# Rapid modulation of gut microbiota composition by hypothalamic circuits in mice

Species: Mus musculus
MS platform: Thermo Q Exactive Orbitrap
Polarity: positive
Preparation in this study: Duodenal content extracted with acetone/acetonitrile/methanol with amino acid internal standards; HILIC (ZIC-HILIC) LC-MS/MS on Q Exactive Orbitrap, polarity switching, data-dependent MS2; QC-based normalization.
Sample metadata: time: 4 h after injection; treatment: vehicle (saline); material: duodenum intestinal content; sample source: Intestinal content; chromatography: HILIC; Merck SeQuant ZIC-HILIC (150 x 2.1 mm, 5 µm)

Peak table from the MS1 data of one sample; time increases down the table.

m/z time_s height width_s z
532.2930 438 1.5e5 16 -
166.0532 438 1.5e5 13 -
350.2067 438 1.3e5 13 -
169.1335 438 1.3e5 16 -
473.2772 438 1.3e5 13 -
263.2366 438 1.2e5 29 -
143.1179 438 1.1e5 26 -
461.2778 438 9.1e4 13 -
113.0709 438 9.0e4 55 -
195.1128 438 8.0e4 32 -
83.0720 438 7.6e4 19 -
62.0369 438 7.3e4 29 -
109.0223 438 7.2e4 52 -
224.1279 438 7.0e4 29 -
92.0368 438 6.9e4 59 -
115.0631 438 5.4e4 23 -
181.0718 438 5.1e4 32 -
449.2747 438 3.6e4 16 -
152.1069 441 7.2e5 13 -
441.3067 441 6.6e5 13 1
387.2597 441 6.2e5 16 -
196.0968 441 6.1e5 16 -
439.2909 441 4.0e5 16 1
499.2505 441 3.7e5 10 -
171.1491 441 2.9e5 52 -
514.3020 441 2.9e5 13 -
136.0757 441 2.7e5 13 -
215.1387 441 2.6e5 16 -
170.0922 441 2.0e5 13 -
158.1539 441 1.8e5 16 -
83.0531 441 1.7e5 49 -
181.0970 441 1.5e5 32 -
83.0684 441 1.4e5 23 -
182.0812 441 1.0e5 19 -
165.1022 441 1.0e5 29 -
232.1175 441 9.5e4 49 -
61.0408 441 7.9e4 49 -
212.1491 441 7.8e4 32 -
227.1752 441 7.3e4 16 -
153.1022 441 5.4e4 36 -
